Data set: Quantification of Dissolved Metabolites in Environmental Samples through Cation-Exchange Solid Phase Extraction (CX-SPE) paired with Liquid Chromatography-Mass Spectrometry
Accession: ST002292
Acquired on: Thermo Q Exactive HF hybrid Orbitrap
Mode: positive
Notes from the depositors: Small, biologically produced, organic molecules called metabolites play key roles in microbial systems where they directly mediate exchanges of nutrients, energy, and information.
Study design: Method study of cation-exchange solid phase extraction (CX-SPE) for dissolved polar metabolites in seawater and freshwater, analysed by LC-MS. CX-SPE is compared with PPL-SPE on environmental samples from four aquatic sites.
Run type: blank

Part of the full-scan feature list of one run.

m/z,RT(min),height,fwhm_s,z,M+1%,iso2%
396.168,7.52,4.8e4,74,-,-,-
143.154,7.54,3.5e4,68,-,-,-
195.113,7.54,2.5e4,47,-,-,-
121.028,7.54,2.0e4,17,-,-,-
261.121,7.54,1.9e4,7,-,-,-
180.382,7.55,9.5e4,13,-,-,-
489.045,7.55,6.4e4,17,-,-,-
150.964,7.55,5.4e4,18,-,-,-
104.968,7.55,4.1e4,9,-,-,-
202.993,7.55,3.7e4,12,-,-,-
96.058,7.55,2.5e4,149,-,-,-
237.076,7.55,2.4e4,17,-,-,-
335.158,7.55,2.0e4,37,-,-,-
90.916,7.57,3.1e4,16,-,-,-
180.831,7.57,2.8e4,19,-,-,-
512.503,7.57,2.7e4,36,-,-,-
278.903,7.57,2.5e4,21,-,-,-
100.937,7.59,9.8e4,17,-,-,-
140.034,7.59,5.2e4,16,-,-,-
127.050,7.59,4.6e4,17,-,-,-
411.260,7.59,3.8e4,22,-,-,-
579.687,7.59,3.6e4,40,-,-,-
379.591,7.59,3.1e4,9,-,-,-
341.103,7.59,2.6e4,22,-,-,-
115.948,7.60,1.1e5,17,-,-,-
135.011,7.60,3.5e4,18,-,-,-
181.644,7.62,8.5e4,14,-,-,-
136.994,7.62,5.0e4,16,-,-,-
104.968,7.62,3.9e4,8,-,-,-
163.001,7.62,3.7e4,15,-,-,-
227.458,7.62,3.6e4,19,-,-,-
106.948,7.62,3.6e4,13,-,-,-
158.118,7.62,3.0e4,116,-,-,-
109.040,7.62,2.8e4,10,-,-,-
108.081,7.62,2.6e4,17,-,-,-
431.384,7.62,2.5e4,4,-,-,-
358.162,7.62,2.3e4,96,-,-,-
62.471,7.62,2.2e4,11,-,-,-
410.183,7.63,4.4e4,13,-,-,-
371.092,7.63,2.8e4,43,-,-,-
158.081,7.63,2.4e4,142,-,-,-
84.045,7.63,2.3e4,156,-,-,-
381.109,7.63,1.7e4,8,-,-,-
108.927,7.63,1.6e4,9,-,-,-
86.097,7.65,2.1e4,8,-,-,-
105.034,7.65,1.7e4,7,-,-,-
208.170,7.66,2.4e4,13,-,-,-
150.112,7.66,2.2e4,83,-,-,-
448.164,7.66,2.2e4,36,-,-,-
523.231,7.66,2.1e4,7,-,-,-
76.076,7.68,2.6e4,14,-,-,-
89.060,7.68,2.4e4,6,-,-,-
124.039,7.68,2.3e4,23,-,-,-
540.534,7.68,2.3e4,6,-,-,-
154.086,7.68,2.2e4,37,-,-,-
176.139,7.70,3.0e4,20,-,-,-
280.121,7.70,2.8e4,9,-,-,-
103.956,7.70,2.4e4,17,-,-,-
173.092,7.70,2.0e4,14,-,-,-
291.112,7.71,7.6e4,9,-,-,-
437.611,7.71,3.1e4,9,-,-,-
123.081,7.71,2.4e4,133,-,-,-
220.133,7.71,2.1e4,32,-,-,-
141.102,7.71,1.9e4,15,-,-,-
132.056,7.71,1.8e4,12,-,-,-
189.073,7.71,1.6e4,7,-,-,-
122.071,7.73,1.0e5,9,-,-,-
137.082,7.73,9.9e4,4,-,-,-
129.102,7.73,8.2e4,5,-,-,-
102.067,7.73,7.6e4,5,-,-,-
151.098,7.73,7.0e4,5,-,-,-
154.097,7.73,7.0e4,5,-,-,-
218.970,7.73,5.8e4,11,-,-,-
430.057,7.73,5.3e4,11,-,-,-
99.067,7.73,4.5e4,5,-,-,-
641.145,7.73,4.4e4,9,-,-,-
164.093,7.73,4.1e4,7,-,-,-
177.113,7.73,3.6e4,8,-,-,-
100.051,7.73,3.4e4,9,-,-,-
315.157,7.73,3.1e4,82,-,-,-
108.056,7.73,3.1e4,35,-,-,-
227.454,7.73,3.1e4,14,-,-,-
152.118,7.73,2.6e4,9,-,-,-
466.990,7.73,2.6e4,55,-,-,-
207.124,7.73,2.4e4,15,-,-,-
371.229,7.73,2.2e4,15,-,-,-
403.234,7.73,2.1e4,7,-,-,-
317.171,7.73,2.1e4,19,-,-,-
164.107,7.73,2.0e4,12,-,-,-
113.060,7.73,1.8e4,4,-,-,-
394.189,7.73,1.8e4,6,-,-,-
180.113,7.73,1.7e4,12,-,-,-
247.166,7.73,1.7e4,10,-,-,-
137.071,7.74,2.0e4,19,-,-,-
429.278,7.74,1.8e4,20,-,-,-
105.045,7.76,1.2e5,10,-,-,-
257.151,7.76,6.1e4,22,-,-,-
112.062,7.76,4.4e4,20,-,-,-
543.155,7.76,3.2e4,11,-,-,-
580.686,7.76,3.1e4,32,-,-,-
